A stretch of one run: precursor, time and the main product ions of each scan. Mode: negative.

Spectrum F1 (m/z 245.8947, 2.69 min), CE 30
                MZ Relative intensity
-------------------------------------
           61.9871                100
          199.9013                 38
          245.8949                 40

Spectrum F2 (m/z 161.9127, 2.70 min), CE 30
                MZ Relative intensity
-------------------------------------
           61.9871                  4
          115.9196                100
          161.9128                 31

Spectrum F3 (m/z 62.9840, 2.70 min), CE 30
                MZ Relative intensity
-------------------------------------
           62.9841                100
           62.9910                 31

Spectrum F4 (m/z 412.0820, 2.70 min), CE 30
                MZ Relative intensity
-------------------------------------
           61.9870                100

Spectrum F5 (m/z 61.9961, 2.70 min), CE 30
                MZ Relative intensity
-------------------------------------
           61.9870                100

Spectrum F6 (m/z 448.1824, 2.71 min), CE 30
                MZ Relative intensity
-------------------------------------
           61.9870                100

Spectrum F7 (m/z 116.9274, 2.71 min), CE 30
                MZ Relative intensity
-------------------------------------
           99.9246                 18
          100.9248                  1
          116.9274                100

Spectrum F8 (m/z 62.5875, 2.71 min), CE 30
                MZ Relative intensity
-------------------------------------
           61.9869                100
           62.9839                  2
           62.9910                  1

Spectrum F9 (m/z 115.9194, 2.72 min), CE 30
                MZ Relative intensity
-------------------------------------
           99.9246                 17
          115.9196                100

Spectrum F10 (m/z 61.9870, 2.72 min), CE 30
                MZ Relative intensity
-------------------------------------
           61.9870                100

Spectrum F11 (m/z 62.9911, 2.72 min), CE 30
                MZ Relative intensity
-------------------------------------
           62.9841                100
           62.9909                 30

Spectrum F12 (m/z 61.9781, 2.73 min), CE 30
                MZ Relative intensity
-------------------------------------
           61.9870                100

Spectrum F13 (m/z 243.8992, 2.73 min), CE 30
                MZ Relative intensity
-------------------------------------
           61.9870                100
          151.9129                  3
          197.9060                 42
          243.8994                 37

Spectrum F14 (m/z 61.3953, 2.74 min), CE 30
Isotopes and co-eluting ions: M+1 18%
                MZ Relative intensity
-------------------------------------
           61.3943                100
           61.8527                 43

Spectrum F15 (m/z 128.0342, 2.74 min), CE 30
                MZ Relative intensity
-------------------------------------
          121.3573                  2
          125.4367                  2
          128.0342                100

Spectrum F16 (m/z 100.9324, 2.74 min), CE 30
                MZ Relative intensity
-------------------------------------
           99.9247                 62
          100.9247                 14
          100.9323                100
          100.9597                  3

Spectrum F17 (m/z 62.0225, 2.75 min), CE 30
                MZ Relative intensity
-------------------------------------
           61.9870                100

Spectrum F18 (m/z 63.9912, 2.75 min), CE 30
                MZ Relative intensity
-------------------------------------
           63.9913                100

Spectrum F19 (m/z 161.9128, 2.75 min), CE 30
                MZ Relative intensity
-------------------------------------
           61.9871                  3
          115.9196                100
          161.9128                 29

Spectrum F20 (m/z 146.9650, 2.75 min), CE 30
                MZ Relative intensity
-------------------------------------
           61.9870                100

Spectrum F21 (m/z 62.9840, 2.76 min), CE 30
                MZ Relative intensity
-------------------------------------
           62.9841                100
           62.9911                 31

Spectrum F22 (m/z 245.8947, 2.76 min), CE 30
                MZ Relative intensity
-------------------------------------
           61.9871                100
          199.9013                 41
          245.8949                 48

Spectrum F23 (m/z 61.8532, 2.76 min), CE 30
                MZ Relative intensity
-------------------------------------
           61.9870                100

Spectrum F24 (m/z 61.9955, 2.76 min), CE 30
                MZ Relative intensity
-------------------------------------
           61.9870                100

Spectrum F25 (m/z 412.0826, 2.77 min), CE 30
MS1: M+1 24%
                MZ Relative intensity
-------------------------------------
           61.9871                100
          187.0330                  4

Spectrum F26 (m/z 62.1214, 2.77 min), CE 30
                MZ Relative intensity
-------------------------------------
           61.9870                100

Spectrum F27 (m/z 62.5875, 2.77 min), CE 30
                MZ Relative intensity
-------------------------------------
           61.9869                100
           62.9839                  2
           62.9910                  1

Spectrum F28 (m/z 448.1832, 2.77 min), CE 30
                MZ Relative intensity
-------------------------------------
           61.9871                100

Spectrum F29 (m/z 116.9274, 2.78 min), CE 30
                MZ Relative intensity
-------------------------------------
           99.9246                 17
          100.9246                  1
          116.9275                100

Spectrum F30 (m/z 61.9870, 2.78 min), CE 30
                MZ Relative intensity
-------------------------------------
           61.9870                100

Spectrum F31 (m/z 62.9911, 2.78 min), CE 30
                MZ Relative intensity
-------------------------------------
           62.9841                100
           62.9909                 30

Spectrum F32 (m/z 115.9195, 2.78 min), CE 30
                MZ Relative intensity
-------------------------------------
           89.9133                  1
           99.9246                 18
          112.0343                  1
          115.9196                100

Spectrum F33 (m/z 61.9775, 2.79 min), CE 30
                MZ Relative intensity
-------------------------------------
           61.9870                100

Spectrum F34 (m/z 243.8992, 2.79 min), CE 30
                MZ Relative intensity
-------------------------------------
           61.9870                100
          151.9126                  2
          197.9060                 44
          243.8994                 40

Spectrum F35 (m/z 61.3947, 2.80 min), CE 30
                MZ Relative intensity
-------------------------------------
           61.3940                 69
           61.5766                  6
           61.7235                  9
           61.8530                100

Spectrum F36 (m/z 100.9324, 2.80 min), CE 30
                MZ Relative intensity
-------------------------------------
           92.8907                  3
          100.9324                100

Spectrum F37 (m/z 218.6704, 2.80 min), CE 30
                MZ Relative intensity
-------------------------------------
           51.5052                 18
           57.1376                 22
           65.4342                 19
           68.3803                 18
           89.2591                 23
          107.3786                 21
          111.3333                 19
          111.5401                 20
          141.3084                 19
          214.4883                 24
          216.2683                100
          216.2911                 20

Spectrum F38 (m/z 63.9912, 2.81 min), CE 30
                MZ Relative intensity
-------------------------------------
           63.9913                100

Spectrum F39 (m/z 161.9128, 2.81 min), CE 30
                MZ Relative intensity
-------------------------------------
           61.9871                  3
          115.9196                100
          161.9128                 31

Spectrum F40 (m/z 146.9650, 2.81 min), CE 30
                MZ Relative intensity
-------------------------------------
           61.9871                100

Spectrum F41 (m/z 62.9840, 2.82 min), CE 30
                MZ Relative intensity
-------------------------------------
           62.9841                100
           62.9910                 31

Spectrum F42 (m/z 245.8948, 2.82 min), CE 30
                MZ Relative intensity
-------------------------------------
           61.9871                100
          199.9014                 42
          245.8949                 44

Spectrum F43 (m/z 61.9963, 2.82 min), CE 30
                MZ Relative intensity
-------------------------------------
           61.9870                100

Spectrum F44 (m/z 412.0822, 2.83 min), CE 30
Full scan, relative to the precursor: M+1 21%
                MZ Relative intensity
-------------------------------------
           61.9871                100
          160.0217                  3
          187.0330                 16
          349.0851                  2

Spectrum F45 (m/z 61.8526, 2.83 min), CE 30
                MZ Relative intensity
-------------------------------------
           61.9870                100

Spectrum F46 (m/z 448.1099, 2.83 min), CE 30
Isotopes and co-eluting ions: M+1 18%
                MZ Relative intensity
-------------------------------------
           61.9871                100

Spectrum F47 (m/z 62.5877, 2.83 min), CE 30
                MZ Relative intensity
-------------------------------------
           61.9869                100
           62.9839                  3
           62.9910                  1

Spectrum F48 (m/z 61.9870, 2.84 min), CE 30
                MZ Relative intensity
-------------------------------------
           61.9870                100

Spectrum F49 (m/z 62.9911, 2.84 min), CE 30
                MZ Relative intensity
-------------------------------------
           62.9842                100
           62.9909                 30

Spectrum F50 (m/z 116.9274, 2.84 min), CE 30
                MZ Relative intensity
-------------------------------------
           99.9246                 16
          100.9247                  1
          116.9275                100

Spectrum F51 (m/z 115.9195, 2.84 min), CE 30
                MZ Relative intensity
-------------------------------------
           99.9248                 16
          115.9197                100

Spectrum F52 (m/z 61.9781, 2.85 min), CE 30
                MZ Relative intensity
-------------------------------------
           61.9870                100

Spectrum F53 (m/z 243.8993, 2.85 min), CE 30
                MZ Relative intensity
-------------------------------------
           61.9871                100
          151.9130                  2
          197.9061                 44
          243.8995                 47

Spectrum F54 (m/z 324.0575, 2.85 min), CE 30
                MZ Relative intensity
-------------------------------------
           61.9871                100
          175.0239                  6

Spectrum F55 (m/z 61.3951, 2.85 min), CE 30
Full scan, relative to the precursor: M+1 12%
                MZ Relative intensity
-------------------------------------
           61.3952                100
           61.5796                 29
           61.8530                 78

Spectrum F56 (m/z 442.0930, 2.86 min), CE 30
                MZ Relative intensity
-------------------------------------
           61.9871                100
          190.0331                  4
          217.0438                 13
          379.0991                  2

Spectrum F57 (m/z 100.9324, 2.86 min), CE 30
                MZ Relative intensity
-------------------------------------
           91.1050                  3
          100.9323                100

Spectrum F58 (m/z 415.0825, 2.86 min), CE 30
                MZ Relative intensity
-------------------------------------
           61.9871                100
          175.0244                  3
          217.1904                  3

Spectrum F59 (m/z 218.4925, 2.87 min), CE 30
                MZ Relative intensity
-------------------------------------
           51.0712                 96
           61.0392                 88
           63.0605                 88
           72.8973                 84
           99.0075                 83
           99.1185                 88
          107.1449                 98
          109.1029                 82
          112.1528                 96
          126.1702                 86
          151.0262                 84
          152.0372                 99
          153.8418                 85
          165.0205                 88
          168.9466                 84
          173.8347                 97
          174.2111                 98
          182.1101                 97
          186.1198                 90
          189.9913                 89
          212.8497                 87
          213.0498                100

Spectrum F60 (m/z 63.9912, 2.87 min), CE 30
                MZ Relative intensity
-------------------------------------
           63.9913                100

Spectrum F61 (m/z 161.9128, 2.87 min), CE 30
                MZ Relative intensity
-------------------------------------
           61.9871                  3
          115.9196                100
          161.9129                 28

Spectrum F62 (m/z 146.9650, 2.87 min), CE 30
                MZ Relative intensity
-------------------------------------
           61.9871                100

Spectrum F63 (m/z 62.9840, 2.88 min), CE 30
                MZ Relative intensity
-------------------------------------
           62.9842                100
           62.9911                 31

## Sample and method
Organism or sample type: Arabidopsis thaliana
Acquired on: Thermo Q Exactive HF hybrid Orbitrap
Sample: method: HILIC amide, negative mode; material: plant tissue
Study: Arabidopsis Nit1 knockout metabolomics
Repository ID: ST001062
